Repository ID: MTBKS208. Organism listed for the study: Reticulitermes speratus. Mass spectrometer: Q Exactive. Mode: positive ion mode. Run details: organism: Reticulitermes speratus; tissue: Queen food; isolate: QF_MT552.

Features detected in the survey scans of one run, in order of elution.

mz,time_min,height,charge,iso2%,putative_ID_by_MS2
527.8592,33.33,2.2e6,-,-,
379.0136,33.33,1.1e6,1,-,
378.9779,33.33,5.5e5,-,-,
362.9910,33.33,3.3e5,-,-,
784.5857,33.44,2.6e7,1,13,
806.5672,33.44,9.7e5,1,-,
822.5419,33.44,3.0e5,1,-,
746.5699,33.57,1.2e6,1,14,
444.4202,33.60,4.6e5,1,-,
716.5229,33.63,1.6e6,1,12,C39H75NO8P+
427.3935,33.63,3.0e5,1,-,C30H51O+
704.5230,33.70,1.1e6,1,9,
729.5911,33.73,3.1e5,1,12,SM 36:2;O2; C41H81N2O6P [M+H]+
766.5387,33.80,4.7e5,1,12,C43H77NO8P+
772.5854,33.92,9.7e5,1,13,C43H82NO8P [M+H]+
742.5388,33.98,1.5e7,1,12,PE 36:3; C41H76NO8P [M+H]+
764.5203,33.98,1.2e6,1,12,C41H76NO8P [M+Na]+
780.4942,33.98,3.9e5,1,19,
704.5229,34.13,2.9e5,1,-,
1194.8193,34.16,2.5e6,1,35,
527.8591,34.20,6.3e5,-,-,
810.6013,34.30,5.2e5,1,12,PC 38:4; C46H84NO8P [M+H]+
760.5855,34.33,2.6e6,1,12,PC 34:1; C42H82NO8P [M+H]+
610.1846,34.40,2.1e7,1,43,
734.5699,34.40,4.7e5,1,13,
730.5384,34.46,4.5e5,1,10,C40H77NO8P+
731.6067,34.59,6.4e5,1,-,SM 36:1;O2; C41H83N2O6P [M+H]+
760.5857,34.65,5.4e7,1,12,PC 34:1; C42H82NO8P [M+H]+
782.5673,34.65,1.6e6,1,13,C42H82NNaO8P+
798.5414,34.65,5.7e5,1,14,
771.5750,34.65,4.8e5,2,-,
919.5606,34.65,3.3e5,1,-,
379.0136,34.76,3.9e5,-,-,
730.5387,34.82,3.3e5,1,-,C40H77NO8P+
718.5386,34.89,5.6e5,1,15,PE 34:1; C39H76NO8P [M+H]+
786.6014,34.97,1.0e8,1,14,PC 36:2; C44H84NO8P [M+H]+
808.5826,34.97,2.8e6,1,12,
797.5899,34.97,1.2e6,2,-,
824.5567,34.97,1.1e6,1,19,
556.4939,34.97,9.9e5,1,7,DG 30:1; C33H62O5 [M+NH4]+
945.5760,34.97,5.2e5,1,-,
538.5197,34.97,4.7e5,1,-,
673.5650,35.10,4.1e5,1,-,
490.4257,35.17,9.5e5,1,6,alpha-TOCHOPHERYL ACETATE; C31H52O3 [M+NH4]+
718.5387,35.23,1.4e7,1,11,PE 34:1; C39H76NO8P [M+H]+
740.5204,35.23,1.2e6,1,11,C39H76NO8P [M+Na]+
756.4944,35.23,4.1e5,1,13,
774.6012,35.33,2.3e6,1,14,
555.8540,35.39,2.6e6,-,-,
527.8590,35.39,6.3e5,-,-,
812.6174,35.39,4.4e5,1,-,PC 38:3; C46H86NO8P [M+H]+
1342.9276,35.49,4.5e5,1,39,
694.4963,35.49,3.8e5,1,-,
680.4807,35.52,3.8e7,1,11,
744.5544,35.52,3.7e7,1,12,
663.4541,35.52,2.6e7,1,12,
766.5358,35.52,2.0e6,1,14,
723.5117,35.52,1.4e6,1,15,
685.4356,35.52,8.3e5,1,12,
782.5104,35.52,7.9e5,1,15,
701.4095,35.52,7.5e5,1,18,
1488.1029,35.52,6.2e5,1,42,
603.5358,35.52,3.9e5,1,-,C39H72O5 [M+H-H2O]+
607.3919,35.52,2.9e5,-,-,
582.5095,35.56,1.1e6,1,7,DG 32:2; C35H64O5 [M+NH4]+
537.5357,35.62,4.5e5,1,-,
570.5096,35.62,4.0e5,1,-,DG 31:1; C34H64O5 [M+NH4]+
774.6011,35.78,1.3e6,1,11,
766.5360,35.85,7.7e5,1,-,
732.5545,35.85,6.6e5,1,15,PE 35:1; C40H78NO8P [M+H]+
744.5543,35.88,7.0e6,1,12,
684.2034,36.06,8.2e6,1,49,
570.5096,36.06,6.8e5,1,8,
634.5408,36.09,2.9e5,1,-,
732.5542,36.28,7.6e5,1,12,PE 35:1; C40H78NO8P [M+H]+
449.3992,36.32,3.1e5,1,-,
660.5777,36.39,3.0e5,1,-,C38H78NO7+
573.9004,36.49,2.4e6,1,6,
555.8540,36.49,2.4e6,1,8,
527.8592,36.49,6.6e5,1,11,
470.8457,36.49,6.4e5,1,29,
513.8429,36.49,5.0e5,1,-,
762.6012,36.49,5.0e5,1,10,PC 34:0; C42H84NO8P [M+H]+
553.8590,36.49,4.8e5,-,-,
569.9061,36.49,4.5e5,1,108,
615.9116,36.49,3.6e5,1,7,
451.8146,36.49,3.6e5,1,45,
550.8751,36.49,3.4e5,1,22,
427.8145,36.49,3.2e5,-,-,
558.5095,36.52,8.1e5,1,-,DG 30:0; C33H64O5 [M+NH4]+
304.2665,36.52,4.0e5,-,-,
304.2337,36.52,3.1e5,-,-,
788.6170,36.73,1.2e7,1,14,PC 36:1; C44H86NO8P [M+H]+
810.5988,36.73,4.6e5,1,-,
573.9004,36.77,1.4e6,1,-,
571.9052,36.77,2.9e5,-,-,
660.5778,36.87,1.5e6,1,13,C38H78NO7+
665.5330,36.87,4.1e5,-,-,
728.5594,36.90,8.7e5,1,13,C41H79NO7P+
746.5699,36.90,6.4e5,1,-,
555.8539,36.94,1.1e7,1,-,
573.9003,36.94,6.7e6,1,5,
527.8592,36.94,2.6e6,1,-,
553.8591,36.94,2.0e6,1,-,
569.9060,36.94,1.9e6,-,-,
615.9114,36.94,1.7e6,-,-,
550.8752,36.94,1.5e6,-,-,
470.8457,36.94,1.4e6,-,-,
571.9053,36.94,1.4e6,1,-,
513.8428,36.94,1.3e6,-,-,
530.9030,36.94,9.3e5,-,-,
451.8146,36.94,9.2e5,-,-,
495.7964,36.94,9.0e5,-,-,
511.8722,36.94,8.2e5,-,-,
427.8145,36.94,7.6e5,-,-,
509.8480,36.94,6.4e5,-,-,
487.8723,36.94,6.3e5,-,-,
633.9579,36.94,5.8e5,-,-,
536.8231,36.94,5.2e5,-,-,
472.8407,36.94,4.8e5,-,-,
541.8748,36.94,4.2e5,-,-,
587.9161,36.94,4.2e5,-,-,
379.0137,36.94,4.1e5,1,-,
545.8693,36.94,4.1e5,-,-,
484.8978,36.94,3.8e5,-,-,
465.8665,36.94,3.7e5,-,-,
531.8543,36.94,3.5e5,-,-,
532.8980,36.94,3.5e5,-,-,
530.8708,36.94,3.3e5,-,-,
490.8170,36.94,3.3e5,-,-,
467.8026,36.94,3.2e5,-,-,
378.9778,36.94,3.1e5,-,-,
584.5252,37.08,1.7e6,1,8,DG 32:1; C35H66O5 [M+NH4]+
572.5253,37.18,4.2e5,1,-,
730.5751,37.18,3.2e5,1,-,
746.5700,37.24,1.2e7,1,12,
768.5518,37.24,9.3e5,1,10,
784.5254,37.24,3.1e5,1,17,
660.5783,37.34,3.5e5,1,-,C38H78NO7+
610.5408,37.37,1.3e6,1,8,
598.5409,37.45,7.0e5,1,8,C36H72NO5+
573.9004,37.51,7.1e5,-,-,
636.5565,37.58,2.8e6,1,10,DG 36:3; C39H70O5 [M+NH4]+
572.5252,37.58,5.0e5,1,-,DG 31:0; C34H66O5 [M+NH4]+
641.5120,37.58,3.2e5,1,-,
758.2222,37.67,2.6e6,1,57,
565.5670,37.77,4.2e5,1,-,
304.2666,37.86,4.0e5,-,-,
688.6091,38.32,4.7e5,1,11,
624.5565,38.32,3.5e5,1,10,
612.5564,38.38,7.7e5,1,12,
615.9115,38.48,6.8e5,-,-,
586.5409,38.52,4.0e6,1,9,DG 32:0; C35H68O5 [M+NH4]+
591.4960,38.52,7.1e5,1,-,
607.4701,38.52,3.9e5,1,-,
573.9004,38.56,2.3e6,1,-,
551.5033,38.56,5.1e5,1,-,
513.8427,38.56,5.0e5,1,-,
571.9054,38.56,4.8e5,1,-,
555.8539,38.60,4.4e6,1,-,
527.8593,38.60,1.2e6,-,-,
470.8456,38.60,9.5e5,1,40,
569.9060,38.60,8.5e5,-,-,
553.8590,38.60,7.2e5,1,-,
550.8751,38.60,6.8e5,-,-,
468.8454,38.60,6.3e5,-,-,
537.8074,38.60,5.4e5,1,-,
530.9032,38.60,5.2e5,-,-,
451.8145,38.60,5.1e5,-,-,
427.8145,38.60,4.2e5,-,-,
487.8722,38.60,3.7e5,-,-,
378.9778,38.60,3.6e5,-,-,
379.0136,38.60,3.2e5,-,-,
509.8132,38.60,3.0e5,-,-,
679.4314,38.60,3.0e5,1,-,
612.5565,38.73,5.6e6,1,10,DG 34:1; C37H70O5 [M+NH4]+
688.6090,38.73,1.6e6,1,12,C40H82NO7+
617.5117,38.73,7.0e5,1,11,
633.4858,38.73,3.5e5,1,-,
693.5641,38.73,3.2e5,1,-,
638.5723,38.90,6.1e6,1,12,
643.5274,38.90,6.6e5,1,11,
659.5015,38.90,3.6e5,1,-,
555.8540,38.97,7.4e5,-,-,
832.2409,39.03,9.3e5,1,69,
688.6091,39.13,5.5e5,1,-,
638.5722,39.20,1.7e6,1,-,DG 36:2; C39H72O5 [M+NH4]+
573.9004,39.23,9.0e5,1,-,
626.5722,39.23,5.0e5,1,12,
626.5723,39.59,5.4e5,1,11,
573.9004,39.68,8.8e6,1,5,
513.8428,39.68,1.9e6,1,-,
554.8696,39.68,7.4e5,-,-,
633.9579,39.68,6.5e5,1,-,
531.8537,39.68,5.1e5,-,-,
530.8711,39.68,4.5e5,-,-,
545.8694,39.68,4.3e5,-,-,
511.8481,39.68,3.7e5,1,-,
467.8025,39.68,3.1e5,-,-,
304.2156,39.68,3.1e5,-,-,
555.8540,39.71,7.7e6,1,7,
527.8591,39.71,2.2e6,1,10,
569.9061,39.71,2.0e6,1,87,
470.8456,39.71,1.9e6,1,32,
553.8590,39.71,1.4e6,-,-,
550.8751,39.71,1.1e6,1,17,
530.9031,39.71,1.0e6,1,36,
615.9115,39.71,9.7e5,1,-,
451.8145,39.71,9.6e5,1,39,
511.8722,39.71,8.3e5,1,31,
427.8145,39.71,7.6e5,1,44,
495.7966,39.71,7.6e5,1,-,
509.8483,39.71,5.9e5,-,-,
487.8723,39.71,5.8e5,1,47,
484.8977,39.71,4.4e5,1,39,
537.8075,39.71,4.4e5,1,-,
465.8666,39.71,4.4e5,-,-,
243.0193,39.71,4.1e5,-,-,
410.7872,39.71,3.9e5,-,-,
379.0136,39.71,3.8e5,1,-,
378.9779,39.71,3.7e5,1,-,
525.8642,39.71,3.6e5,-,-,
577.8359,39.71,3.5e5,-,-,
536.8233,39.71,3.5e5,-,-,
449.7895,39.71,3.5e5,-,-,
587.9166,39.71,3.3e5,1,-,
567.9111,39.71,3.1e5,-,-,
490.8172,39.71,3.1e5,-,-,
541.8750,39.71,3.1e5,-,-,
468.8468,39.75,5.8e5,1,-,
654.5671,40.03,5.8e5,1,-,C39H72O6 [M+NH4]+
906.2600,40.14,6.1e5,-,-,
907.2606,40.14,5.6e5,-,-,
908.2592,40.14,5.2e5,1,30,
680.5826,40.17,3.6e5,1,10,
573.9005,40.24,1.2e6,-,-,
555.8539,40.24,8.4e5,-,-,
614.5722,40.27,5.7e6,1,9,DG 34:0; C37H72O5 [M+NH4]+
619.5273,40.27,8.0e5,1,7,
579.5343,40.27,6.6e5,1,9,
635.5016,40.27,3.7e5,1,12,
716.6402,40.33,4.4e5,1,16,
640.5879,40.43,3.0e6,1,10,
645.5429,40.43,3.4e5,1,-,
573.9004,40.56,2.4e6,1,-,
571.9054,40.56,4.2e5,-,-,
527.8592,40.56,3.9e5,-,-,
544.5091,40.62,3.2e5,1,-,
573.9004,40.75,3.9e5,-,-,
544.5092,40.88,7.7e5,1,8,
647.4591,41.03,1.3e7,1,11,
573.9004,41.06,1.4e6,1,-,
555.8540,41.06,5.6e5,-,-,
980.2789,41.09,3.0e5,1,91,
470.8456,41.40,9.8e5,1,32,
451.8146,41.40,4.7e5,1,37,
633.9578,41.40,4.7e5,-,-,
511.8723,41.40,4.4e5,-,-,
487.8721,41.40,3.3e5,-,-,
573.9004,41.44,4.3e6,1,5,
555.8539,41.44,3.0e6,1,8,
513.8429,41.44,9.3e5,1,-,
571.9053,41.44,9.0e5,1,-,
527.8591,41.44,8.6e5,1,14,
569.9062,41.44,7.6e5,1,-,
530.9029,41.44,5.1e5,-,-,
553.8589,41.44,5.0e5,-,-,
550.8751,41.44,4.6e5,-,-,
427.8145,41.44,3.9e5,-,-,
554.8699,41.44,3.7e5,-,-,
531.8536,41.44,2.9e5,-,-,
615.9115,41.57,5.6e5,1,-,
495.7965,41.57,3.4e5,-,-,
509.8480,41.57,3.3e5,-,-,
642.6035,41.80,2.3e6,1,10,DG 36:0; C39H76O5 [M+NH4]+
647.5587,41.80,3.4e5,1,15,
555.8540,41.83,3.4e6,1,-,
573.9004,41.83,3.3e6,1,-,
527.8591,41.83,9.2e5,-,-,
569.9060,41.83,8.6e5,-,-,
470.8455,41.83,8.2e5,-,-,
571.9053,41.83,6.7e5,-,-,
513.8428,41.83,6.3e5,1,-,
451.8145,41.83,3.9e5,-,-,
530.9032,41.83,3.9e5,-,-,
555.8539,42.12,4.5e5,-,-,
555.8540,42.52,3.0e6,1,6,
573.9003,42.52,2.2e6,1,5,
470.8457,42.52,7.7e5,-,-,
569.9061,42.52,7.2e5,1,71,
527.8593,42.52,6.2e5,1,-,
553.8590,42.52,5.0e5,-,-,
530.9033,42.52,4.7e5,-,-,
513.8428,42.52,4.6e5,1,-,
615.9116,42.52,4.4e5,1,-,
550.8751,42.52,3.9e5,-,-,
511.8723,42.52,3.8e5,-,-,
451.8146,42.52,3.7e5,-,-,
472.8405,42.52,2.9e5,-,-,
427.8145,42.52,2.9e5,-,-,
304.2665,42.65,3.7e5,-,-,
573.9005,43.07,5.7e6,1,5,
555.8539,43.07,2.4e6,1,7,
571.9053,43.07,1.2e6,1,-,
513.8430,43.07,1.2e6,1,-,
569.9063,43.07,9.6e5,1,-,
470.8456,43.07,9.2e5,1,36,
527.8592,43.07,7.0e5,1,17,
530.9031,43.07,5.8e5,-,-,
633.9581,43.07,4.7e5,1,-,
451.8145,43.07,4.7e5,-,-,
553.8589,43.07,4.6e5,-,-,
550.8751,43.07,4.5e5,-,-,
427.8146,43.07,3.9e5,-,-,
554.8700,43.07,3.8e5,-,-,
531.8538,43.07,3.8e5,-,-,
511.8722,43.07,3.7e5,-,-,
530.8705,43.07,3.4e5,-,-,
615.9116,43.07,3.1e5,1,-,
379.0135,43.07,3.1e5,1,-,
573.9004,43.37,1.1e6,1,-,
573.9003,43.71,4.2e5,1,-,
764.6766,44.08,3.6e5,1,-,
555.8540,44.11,1.0e6,-,-,
573.9004,44.19,7.7e5,-,-,
555.8541,44.60,5.4e5,-,-,
778.6922,44.63,3.6e5,1,-,C48H92NO6+
573.9004,44.71,1.2e6,1,-,
766.6923,44.95,4.4e5,1,-,
573.9004,44.99,1.5e6,-,-,
555.8540,44.99,1.2e6,1,8,
470.8457,44.99,3.8e5,-,-,
569.9060,44.99,3.3e5,1,-,
527.8591,44.99,3.0e5,1,-,
571.9054,45.13,3.8e5,-,-,
792.7081,45.19,8.9e5,1,-,
780.7079,45.32,4.3e5,1,-,TG 45:1; C48H90O6 [M+NH4]+
573.9004,45.39,1.3e6,-,-,
555.8538,45.39,5.7e5,-,-,
818.7236,45.39,3.2e5,1,-,
573.9005,45.57,4.8e5,1,-,
806.7236,45.66,4.4e5,1,-,C50H96NO6+
794.7237,46.03,5.8e5,1,-,
820.7394,46.23,1.2e6,1,21,TG 48:2; C51H94O6 [M+NH4]+
573.9004,46.26,1.8e6,1,5,
555.8539,46.26,1.2e6,1,7,
513.8430,46.26,3.7e5,1,-,
569.9061,46.26,3.7e5,1,90,
527.8591,46.26,3.3e5,-,-,
846.7549,46.26,3.2e5,-,-,C53H100NO6+
470.8454,46.26,3.2e5,-,-,
304.2666,46.29,4.8e5,-,-,
808.7396,46.32,4.5e5,1,-,
834.7550,46.53,3.9e5,1,19,C52H96O6 [M+NH4]+
573.9004,46.82,1.3e6,1,5,
555.8540,46.82,5.1e5,-,-,
513.8429,46.82,2.9e5,-,-,
822.7551,46.98,3.1e5,1,-,
848.7708,47.08,4.4e5,1,19,TG 50:2; C53H98O6 [M+NH4]+
304.2300,47.22,4.7e5,-,-,
573.9004,47.47,1.1e6,1,7,
555.8540,47.50,4.7e5,1,-,
876.8020,47.80,3.3e5,1,23,TG 52:2; C55H102O6 [M+NH4]+
573.9002,47.83,6.2e5,-,-,
555.8539,47.83,4.7e5,-,-,
902.8176,47.83,2.9e5,1,26,
304.2666,48.43,4.6e5,-,-,
573.9004,48.46,1.2e6,1,-,
555.8540,48.46,3.5e5,-,-,
513.8429,48.46,2.9e5,-,-,
573.9003,48.63,6.8e5,-,-,
573.9003,49.08,1.0e6,1,-,
555.8538,49.08,4.2e5,1,-,
573.9004,49.64,2.5e6,1,-,
555.8540,49.64,9.8e5,1,-,
569.9061,49.64,4.5e5,-,-,
571.9053,49.64,4.2e5,-,-,
513.8430,49.64,4.2e5,-,-,
573.9004,50.59,1.3e6,1,6,
555.8539,50.59,3.0e5,1,-,
304.2666,50.62,5.2e5,-,-,
304.2665,52.32,4.1e5,-,-,
573.9004,52.91,1.1e6,1,6,
327.0081,52.98,4.7e5,-,-,
304.2665,52.98,4.2e5,-,-,
304.2666,53.42,4.8e5,-,-,
304.2337,53.44,4.0e5,-,-,
304.2666,54.03,4.2e5,-,-,
304.2665,54.78,4.3e5,-,-,
304.2665,55.11,4.2e5,-,-,
414.1731,56.59,5.5e5,-,-,
280.0968,56.59,5.4e5,1,-,
304.2666,56.59,4.4e5,-,-,
294.1489,56.59,4.3e5,1,-,
262.0503,56.85,7.4e5,-,-,
329.0050,57.02,4.9e5,-,-,
571.9053,57.82,4.1e5,1,-,
573.9004,57.92,2.1e6,1,-,
513.8430,57.92,3.8e5,-,-,
379.0136,57.92,3.3e5,1,-,
304.2664,57.95,4.0e5,-,-,
304.2666,58.53,4.6e5,-,-,
